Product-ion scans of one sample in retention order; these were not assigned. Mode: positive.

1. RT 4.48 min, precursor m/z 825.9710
125.993: 23%, 169.132: 26%, 219.074: 21%, 227.062: 22%, 229.155: 22%,
230.114: 23%, 236.135: 27%, 247.108: 24%, 251.814: 21%, 278.136: 24%,
304.138: 25%, 338.131: 22%, 354.239: 21%, 360.192: 34%, 361.199: 25%,
459.260: 26%, 635.239: 25%, 693.952: 22%, 823.365: 30%, 823.446: 22%,
823.511: 25%, 825.969: 100%

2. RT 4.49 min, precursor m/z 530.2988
115.088: 16%, 120.067: 28%, 127.082: 19%, 155.082: 17%, 169.117: 19%,
173.078: 23%, 213.125: 17%, 214.083: 16%, 217.135: 21%, 229.155: 81%,
230.126: 28%, 255.108: 16%, 256.165: 21%, 263.143: 22%, 274.159: 18%,
306.113: 18%, 326.192: 20%, 333.142: 20%, 385.128: 16%, 429.109: 16%,
509.309: 19%, 530.297: 100%

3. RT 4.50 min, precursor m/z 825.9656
148.119: 9%, 157.103: 9%, 163.058: 8%, 227.113: 8%, 231.122: 10%,
258.100: 10%, 263.889: 8%, 272.922: 12%, 318.131: 10%, 326.154: 8%,
335.900: 9%, 339.897: 8%, 407.219: 10%, 467.909: 8%, 469.925: 8%,
495.243: 8%, 511.056: 9%, 517.211: 10%, 528.252: 9%, 537.333: 9%,
594.627: 9%, 825.969: 100%

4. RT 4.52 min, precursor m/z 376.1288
167.058: 51%, 169.138: 12%, 185.065: 17%, 213.040: 17%, 213.060: 33%,
217.125: 19%, 223.069: 14%, 242.089: 16%, 266.098: 17%, 278.293: 16%,
285.102: 12%, 313.165: 15%, 315.052: 12%, 317.160: 16%, 330.120: 77%,
346.155: 14%, 376.133: 100%

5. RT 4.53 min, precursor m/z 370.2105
86.099: 9%, 116.074: 3%, 120.064: 3%, 132.099: 13%, 178.030: 3%,
178.061: 6%, 183.144: 11%, 184.155: 5%, 188.046: 10%, 189.046: 4%,
206.052: 13%, 211.144: 9%, 217.069: 4%, 229.153: 100%, 230.156: 11%,
233.128: 5%, 273.135: 77%, 274.126: 5%, 301.129: 57%, 302.132: 7%,
308.165: 4%, 368.215: 4%

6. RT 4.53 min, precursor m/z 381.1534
103.051: 5%, 105.006: 5%, 105.031: 24%, 106.033: 10%, 116.061: 7%,
116.070: 6%, 163.065: 5%, 177.043: 5%, 185.071: 6%, 186.093: 6%,
199.115: 11%, 206.059: 8%, 208.078: 7%, 217.133: 6%, 228.048: 7%,
231.122: 18%, 232.118: 6%, 244.132: 5%, 301.127: 6%, 326.166: 5%,
379.182: 6%, 381.155: 100%

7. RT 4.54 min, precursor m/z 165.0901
105.031: 7%, 105.072: 6%, 107.056: 4%, 120.081: 19%, 123.046: 26%,
165.091: 100%

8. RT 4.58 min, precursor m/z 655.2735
116.063: 3%, 190.027: 3%, 197.161: 4%, 229.131: 5%, 230.118: 3%,
244.133: 8%, 327.197: 3%, 333.179: 3%, 338.192: 4%, 464.232: 4%,
478.231: 3%, 522.240: 3%, 523.232: 8%, 536.215: 3%, 537.248: 6%,
539.274: 4%, 560.239: 3%, 595.245: 6%, 596.253: 15%, 597.270: 8%,
652.404: 3%, 655.276: 100%

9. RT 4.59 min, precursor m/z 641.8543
186.119: 9%, 199.107: 10%, 211.140: 8%, 217.134: 14%, 227.097: 30%,
229.134: 35%, 245.124: 27%, 263.137: 9%, 310.195: 8%, 314.197: 10%,
338.183: 8%, 344.179: 100%, 345.185: 16%, 356.188: 15%, 359.177: 8%,
359.219: 10%, 413.198: 9%, 427.259: 14%, 455.263: 14%, 495.317: 9%,
583.318: 13%, 585.275: 9%

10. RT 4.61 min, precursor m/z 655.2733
116.068: 9%, 169.138: 9%, 170.054: 11%, 197.123: 8%, 212.100: 10%,
230.153: 10%, 244.134: 27%, 245.112: 12%, 266.033: 9%, 282.114: 9%,
460.122: 10%, 463.207: 11%, 463.226: 10%, 464.215: 10%, 523.227: 10%,
537.234: 23%, 538.255: 13%, 605.254: 10%, 619.542: 8%, 623.562: 11%,
652.408: 22%, 655.274: 100%

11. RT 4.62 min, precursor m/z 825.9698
185.093: 17%, 215.130: 29%, 228.131: 19%, 231.120: 16%, 244.132: 19%,
314.152: 17%, 321.946: 17%, 323.386: 16%, 325.242: 18%, 326.201: 17%,
355.132: 18%, 410.087: 17%, 417.164: 26%, 447.255: 19%, 513.322: 17%,
582.925: 23%, 584.313: 18%, 628.325: 18%, 630.355: 17%, 693.952: 23%,
694.983: 29%, 825.968: 100%

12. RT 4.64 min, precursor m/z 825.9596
118.865: 61%, 128.107: 79%, 164.932: 67%, 216.140: 68%, 227.105: 68%,
227.172: 69%, 267.897: 70%, 284.126: 60%, 323.938: 75%, 356.891: 82%,
363.141: 60%, 367.241: 74%, 433.942: 62%, 449.903: 100%, 458.208: 90%,
538.200: 66%, 544.163: 62%, 550.327: 78%, 561.953: 63%, 711.930: 64%,
782.328: 63%, 823.010: 82%

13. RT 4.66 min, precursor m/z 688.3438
116.057: 20%, 116.069: 15%, 183.137: 20%, 184.133: 15%, 211.145: 43%,
229.160: 16%, 230.162: 15%, 240.076: 20%, 245.117: 18%, 268.065: 30%,
308.886: 20%, 326.205: 100%, 327.209: 45%, 335.146: 88%, 336.150: 37%,
363.150: 44%, 364.143: 21%, 365.141: 22%, 460.192: 19%, 573.271: 39%,
573.291: 47%, 688.354: 39%

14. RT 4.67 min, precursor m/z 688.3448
171.074: 16%, 211.105: 12%, 211.141: 23%, 221.133: 12%, 222.066: 11%,
229.160: 25%, 240.074: 27%, 245.119: 19%, 279.181: 11%, 326.150: 12%,
326.205: 100%, 335.152: 60%, 345.187: 11%, 363.143: 34%, 364.146: 18%,
460.191: 12%, 536.239: 16%, 543.229: 12%, 573.242: 11%, 573.280: 17%,
574.273: 17%, 688.345: 13%

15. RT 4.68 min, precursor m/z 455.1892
130.050: 18%, 130.072: 18%, 167.041: 18%, 167.059: 30%, 185.075: 35%,
201.077: 14%, 213.057: 26%, 215.141: 29%, 218.146: 23%, 233.077: 15%,
245.067: 18%, 245.090: 28%, 259.089: 18%, 280.113: 17%, 280.148: 100%,
292.150: 18%, 296.075: 17%, 308.051: 14%, 308.127: 71%, 309.144: 25%,
433.158: 14%, 436.250: 15%

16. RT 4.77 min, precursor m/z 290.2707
116.068: 14%, 187.016: 12%, 216.129: 11%, 223.086: 8%, 251.142: 25%,
264.160: 13%, 268.923: 13%, 272.229: 12%, 273.141: 9%, 290.267: 100%

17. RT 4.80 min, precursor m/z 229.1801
93.072: 68%, 95.089: 100%, 100.087: 43%, 109.100: 93%, 113.079: 57%,
135.115: 40%, 165.149: 35%, 181.100: 48%, 183.924: 22%, 186.956: 63%,
211.108: 63%, 212.020: 54%

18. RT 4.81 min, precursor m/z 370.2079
86.101: 4%, 129.045: 3%, 132.101: 4%, 133.104: 3%, 183.149: 11%,
188.044: 2%, 207.060: 3%, 211.146: 7%, 227.099: 2%, 229.101: 4%,
229.154: 100%, 230.158: 10%, 231.121: 10%, 231.158: 3%, 273.131: 16%,
301.073: 4%, 301.132: 18%, 302.125: 4%, 306.101: 3%, 307.029: 4%,
321.137: 3%, 356.156: 3%

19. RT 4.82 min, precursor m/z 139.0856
121.076: 12%, 139.086: 100%

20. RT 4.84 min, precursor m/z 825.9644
217.103: 21%, 217.135: 16%, 229.159: 13%, 232.877: 17%, 249.128: 17%,
254.930: 14%, 261.911: 27%, 265.894: 22%, 266.889: 17%, 282.185: 15%,
310.189: 13%, 398.199: 13%, 473.275: 14%, 474.277: 16%, 498.735: 14%,
581.836: 14%, 687.946: 17%, 693.951: 23%, 694.933: 23%, 810.440: 27%,
822.954: 13%, 825.966: 100%

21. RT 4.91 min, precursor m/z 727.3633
116.073: 20%, 118.005: 18%, 167.113: 20%, 183.148: 19%, 195.110: 19%,
211.146: 80%, 261.079: 66%, 271.082: 18%, 281.176: 21%, 307.083: 37%,
326.168: 27%, 326.205: 89%, 327.209: 27%, 374.157: 100%, 375.172: 25%,
402.149: 28%, 403.167: 31%, 499.202: 34%, 612.288: 26%, 613.281: 20%,
723.381: 19%, 727.362: 42%

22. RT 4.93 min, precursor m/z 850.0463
201.096: 6%, 236.961: 8%, 247.951: 7%, 250.908: 9%, 269.116: 6%,
314.235: 7%, 327.971: 6%, 368.233: 6%, 399.144: 9%, 417.321: 7%,
431.956: 8%, 491.166: 6%, 493.179: 7%, 563.994: 6%, 571.047: 6%,
583.964: 10%, 693.967: 8%, 787.998: 6%, 807.920: 10%, 807.998: 100%,
809.016: 28%, 850.037: 31%

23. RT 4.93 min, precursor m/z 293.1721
164.923: 23%, 185.067: 14%, 197.129: 24%, 224.995: 28%, 233.126: 24%,
234.122: 18%, 235.147: 31%, 253.105: 33%, 266.900: 13%, 273.225: 13%,
277.112: 15%, 293.169: 100%

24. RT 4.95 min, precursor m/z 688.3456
116.070: 6%, 183.148: 35%, 211.144: 53%, 212.150: 6%, 250.060: 23%,
251.058: 6%, 268.069: 52%, 269.070: 13%, 279.088: 4%, 312.126: 3%,
326.206: 89%, 327.211: 20%, 335.149: 100%, 336.155: 17%, 363.145: 53%,
364.143: 13%, 460.193: 19%, 461.202: 3%, 573.283: 26%, 574.240: 5%,
574.287: 11%, 688.349: 30%

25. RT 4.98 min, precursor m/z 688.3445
116.073: 25%, 183.150: 49%, 211.145: 50%, 212.106: 9%, 212.148: 22%,
229.158: 13%, 250.067: 8%, 268.070: 90%, 269.076: 11%, 326.210: 100%,
327.206: 19%, 335.147: 80%, 336.147: 26%, 363.148: 88%, 365.157: 14%,
367.183: 10%, 460.212: 18%, 461.202: 17%, 545.287: 21%, 573.262: 27%,
574.288: 16%, 688.337: 35%

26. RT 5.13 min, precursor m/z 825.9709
127.074: 13%, 164.929: 19%, 167.125: 12%, 211.113: 13%, 229.156: 13%,
247.104: 24%, 256.087: 16%, 263.908: 17%, 289.052: 12%, 314.175: 11%,
331.073: 13%, 385.246: 12%, 388.720: 12%, 434.826: 19%, 469.925: 15%,
475.091: 12%, 517.126: 12%, 525.064: 13%, 578.968: 14%, 581.934: 14%,
822.017: 15%, 825.962: 100%

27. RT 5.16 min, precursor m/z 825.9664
175.119: 19%, 202.091: 20%, 215.110: 16%, 247.885: 23%, 263.099: 13%,
263.905: 23%, 268.868: 20%, 274.893: 11%, 333.827: 17%, 337.897: 14%,
357.914: 14%, 370.963: 12%, 397.213: 11%, 459.025: 12%, 475.943: 19%,
505.794: 14%, 581.331: 13%, 581.936: 18%, 603.076: 13%, 727.395: 17%,
788.994: 17%, 825.961: 100%

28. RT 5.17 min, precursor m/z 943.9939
136.072: 18%, 140.999: 16%, 265.120: 20%, 266.179: 21%, 362.141: 20%,
383.870: 13%, 390.891: 16%, 394.231: 18%, 421.987: 16%, 454.692: 15%,
487.844: 13%, 504.931: 16%, 534.977: 20%, 544.138: 16%, 555.276: 23%,
569.227: 14%, 570.724: 13%, 600.031: 21%, 730.546: 19%, 847.434: 15%,
891.787: 15%, 943.988: 100%

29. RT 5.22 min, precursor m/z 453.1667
215.141: 13%, 246.128: 12%, 254.114: 23%, 271.104: 20%, 278.127: 7%,
289.867: 4%, 308.144: 8%, 338.793: 23%, 347.089: 15%, 350.134: 17%,
373.029: 18%, 437.303: 13%, 453.164: 100%

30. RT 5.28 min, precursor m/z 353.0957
127.092: 8%, 231.066: 8%, 265.068: 10%, 305.109: 9%, 307.226: 8%,
313.188: 8%, 335.259: 11%, 336.078: 16%, 337.203: 12%, 347.166: 13%,
351.282: 9%, 353.092: 100%

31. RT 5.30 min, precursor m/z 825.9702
219.105: 20%, 233.121: 17%, 265.057: 14%, 265.893: 13%, 300.182: 13%,
307.896: 18%, 314.187: 20%, 337.904: 17%, 355.918: 13%, 377.916: 17%,
423.229: 21%, 435.158: 18%, 446.134: 15%, 446.888: 13%, 469.803: 13%,
469.926: 13%, 505.063: 14%, 581.957: 25%, 582.916: 15%, 693.938: 16%,
785.013: 14%, 825.971: 100%

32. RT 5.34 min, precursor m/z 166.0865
103.052: 89%, 139.126: 100%

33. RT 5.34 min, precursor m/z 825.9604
245.883: 15%, 267.103: 27%, 310.186: 12%, 337.895: 29%, 339.899: 15%,
355.922: 15%, 383.077: 17%, 420.926: 18%, 423.078: 17%, 450.946: 16%,
463.969: 16%, 505.234: 14%, 516.963: 17%, 543.946: 18%, 581.933: 36%,
583.326: 15%, 625.317: 21%, 694.942: 13%, 709.306: 13%, 823.011: 16%,
823.165: 15%, 825.951: 100%

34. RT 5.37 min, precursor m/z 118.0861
118.067: 37%, 118.084: 100%

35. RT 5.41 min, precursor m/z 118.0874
117.062: 13%, 118.061: 7%, 118.083: 100%

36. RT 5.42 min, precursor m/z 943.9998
244.117: 98%, 321.078: 69%, 341.171: 58%, 353.043: 50%, 383.190: 87%,
428.238: 55%, 430.808: 100%, 451.304: 42%, 511.234: 68%, 566.722: 37%,
583.257: 71%, 625.006: 69%, 626.612: 56%, 658.809: 55%, 693.344: 58%,
714.227: 45%, 798.478: 76%, 835.063: 61%, 865.289: 40%, 881.014: 42%,
939.482: 47%, 940.073: 66%

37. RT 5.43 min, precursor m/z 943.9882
214.934: 21%, 230.119: 17%, 244.131: 20%, 337.192: 9%, 340.841: 10%,
346.186: 13%, 353.046: 11%, 367.111: 19%, 391.173: 13%, 403.171: 17%,
429.171: 15%, 440.246: 16%, 449.096: 9%, 481.261: 16%, 491.149: 11%,
550.097: 16%, 611.883: 11%, 741.327: 12%, 767.991: 11%, 941.534: 10%,
942.360: 9%, 943.984: 100%

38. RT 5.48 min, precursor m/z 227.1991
95.088: 10%, 99.064: 11%, 107.081: 9%, 109.104: 12%, 123.118: 10%,
181.095: 17%, 191.174: 13%, 211.108: 11%, 227.197: 100%

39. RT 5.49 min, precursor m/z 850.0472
80.951: 6%, 227.924: 6%, 237.938: 6%, 245.067: 7%, 305.121: 7%,
359.951: 5%, 382.961: 7%, 541.126: 5%, 543.968: 6%, 561.953: 9%,
564.972: 5%, 599.319: 6%, 650.149: 6%, 675.949: 9%, 675.996: 9%,
693.956: 5%, 808.004: 100%, 808.940: 6%, 808.979: 18%, 809.988: 7%,
847.389: 6%, 850.051: 38%

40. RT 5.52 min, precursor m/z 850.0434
220.084: 12%, 229.124: 13%, 233.128: 9%, 273.024: 9%, 279.929: 14%,
297.942: 11%, 320.923: 9%, 402.845: 9%, 431.910: 10%, 441.305: 11%,
451.961: 9%, 471.949: 16%, 523.961: 10%, 563.953: 11%, 644.009: 11%,
675.980: 23%, 807.856: 11%, 808.003: 100%, 808.875: 10%, 808.994: 19%,
809.961: 11%, 850.035: 31%

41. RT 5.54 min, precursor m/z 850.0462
229.155: 6%, 267.995: 7%, 271.106: 7%, 286.949: 9%, 319.927: 11%,
328.967: 6%, 403.953: 8%, 437.185: 19%, 438.199: 9%, 439.997: 6%,
496.965: 6%, 524.156: 7%, 620.332: 8%, 632.214: 10%, 643.043: 9%,
675.883: 6%, 675.978: 10%, 779.157: 8%, 789.298: 7%, 807.996: 100%,
809.006: 15%, 850.050: 27%

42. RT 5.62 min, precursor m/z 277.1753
143.072: 10%, 158.060: 15%, 165.007: 21%, 165.024: 22%, 165.056: 15%,
191.082: 14%, 201.020: 13%, 219.117: 29%, 221.062: 22%, 221.117: 100%,
222.100: 13%, 256.859: 11%, 271.059: 18%, 272.987: 17%

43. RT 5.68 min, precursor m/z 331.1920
97.100: 9%, 181.127: 19%, 212.138: 8%, 215.114: 3%, 245.115: 4%,
267.126: 12%, 268.258: 12%, 268.873: 11%, 270.133: 8%, 271.277: 6%,
291.193: 13%, 304.918: 3%, 329.182: 5%, 329.218: 7%, 331.189: 100%

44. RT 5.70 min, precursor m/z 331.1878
177.116: 75%, 233.009: 69%, 273.184: 100%, 290.073: 53%, 297.165: 49%,
307.190: 44%, 329.137: 30%, 329.223: 61%

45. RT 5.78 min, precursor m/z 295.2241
181.124: 12%, 202.046: 5%, 212.151: 5%, 221.119: 13%, 237.111: 12%,
256.134: 11%, 277.220: 14%, 279.243: 8%, 293.245: 10%, 295.228: 100%

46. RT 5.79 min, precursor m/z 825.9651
199.106: 28%, 219.105: 19%, 247.887: 20%, 265.921: 21%, 325.066: 18%,
334.047: 14%, 374.992: 13%, 384.752: 13%, 472.026: 14%, 489.905: 22%,
528.998: 20%, 540.077: 22%, 543.961: 14%, 639.968: 18%, 643.058: 18%,
661.013: 13%, 690.919: 18%, 693.958: 15%, 703.037: 18%, 727.368: 13%,
823.088: 16%, 825.965: 100%

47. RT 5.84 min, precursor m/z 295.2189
163.151: 71%, 169.129: 25%, 207.213: 68%, 231.992: 75%, 254.036: 32%,
272.977: 41%, 279.225: 79%, 290.828: 43%, 293.197: 100%

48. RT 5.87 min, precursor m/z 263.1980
151.057: 12%, 263.198: 100%

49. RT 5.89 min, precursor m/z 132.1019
86.097: 17%, 132.101: 100%

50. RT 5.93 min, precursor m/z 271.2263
97.065: 82%, 132.030: 27%, 139.112: 74%, 153.115: 65%, 169.127: 50%,
187.890: 27%, 205.201: 94%, 211.123: 76%, 225.217: 100%, 229.107: 32%,
252.316: 23%, 253.211: 91%, 254.214: 73%, 269.112: 82%

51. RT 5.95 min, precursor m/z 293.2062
82.023: 76%, 96.917: 68%, 148.067: 73%, 153.045: 100%, 197.129: 52%,
229.028: 89%, 233.128: 59%, 251.105: 57%, 251.150: 97%, 277.226: 79%

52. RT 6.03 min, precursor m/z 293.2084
107.973: 10%, 158.965: 12%, 208.855: 6%, 219.103: 10%, 233.125: 6%,
251.141: 11%, 278.012: 8%, 293.205: 100%

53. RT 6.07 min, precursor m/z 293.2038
195.099: 10%, 265.092: 12%, 293.202: 100%

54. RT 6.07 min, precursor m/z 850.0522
227.935: 21%, 245.113: 10%, 253.112: 12%, 259.961: 17%, 273.112: 10%,
339.878: 11%, 342.859: 10%, 372.988: 10%, 384.943: 12%, 391.828: 13%,
404.738: 10%, 437.184: 10%, 565.050: 12%, 636.007: 13%, 656.819: 10%,
675.979: 25%, 736.525: 11%, 807.903: 15%, 808.020: 100%, 809.011: 30%,
809.984: 18%, 812.123: 12%

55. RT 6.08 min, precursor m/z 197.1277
113.081: 9%, 137.102: 6%, 139.074: 6%, 154.077: 4%, 169.129: 12%,
170.136: 7%, 174.975: 4%, 197.125: 100%

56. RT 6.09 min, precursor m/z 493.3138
165.078: 8%, 177.056: 9%, 197.124: 5%, 220.111: 7%, 220.884: 7%,
299.175: 9%, 317.208: 7%, 324.324: 10%, 329.158: 7%, 369.288: 4%,
381.190: 7%, 424.214: 7%, 427.126: 5%, 459.031: 3%, 493.313: 100%

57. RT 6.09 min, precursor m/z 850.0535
210.099: 12%, 211.068: 11%, 236.945: 8%, 245.933: 8%, 247.925: 8%,
255.978: 9%, 281.126: 9%, 290.791: 8%, 306.868: 13%, 452.921: 8%,
453.973: 9%, 470.836: 8%, 471.951: 9%, 563.966: 18%, 661.077: 9%,
676.004: 9%, 691.870: 14%, 807.991: 100%, 809.004: 25%, 810.011: 10%,
810.805: 8%, 850.050: 19%

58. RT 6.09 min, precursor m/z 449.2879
175.068: 12%, 243.122: 16%, 265.246: 14%, 267.087: 12%, 396.794: 8%,
411.361: 17%, 426.167: 13%, 441.980: 10%, 449.285: 100%

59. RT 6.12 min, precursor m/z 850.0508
224.086: 13%, 227.123: 12%, 230.116: 23%, 230.931: 20%, 274.833: 15%,
303.110: 16%, 317.171: 13%, 339.902: 16%, 348.741: 17%, 396.847: 13%,
420.759: 14%, 428.930: 18%, 456.050: 12%, 457.100: 12%, 600.975: 13%,
675.905: 13%, 675.982: 35%, 791.195: 13%, 807.890: 14%, 807.999: 100%,
809.002: 26%, 850.055: 33%

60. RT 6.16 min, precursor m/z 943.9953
262.912: 86%, 269.031: 93%, 328.742: 66%, 335.995: 46%, 383.169: 76%,
438.755: 55%, 470.234: 59%, 488.078: 46%, 501.753: 43%, 515.035: 59%,
527.789: 45%, 575.726: 100%, 624.972: 41%, 646.711: 46%, 649.805: 42%,
703.441: 61%, 711.962: 43%, 714.905: 41%, 751.004: 51%, 752.758: 47%,
847.046: 55%, 906.068: 46%

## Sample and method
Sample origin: Staphylococcus epidermidis
Mass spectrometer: maXis
Sample: medium: Tryptic Soy Broth; setting: healthy human skin isolate; extract: methanol; material: bacterial culture supernatant extract
Title: Staphylococcus healthy skin isolates
MassIVE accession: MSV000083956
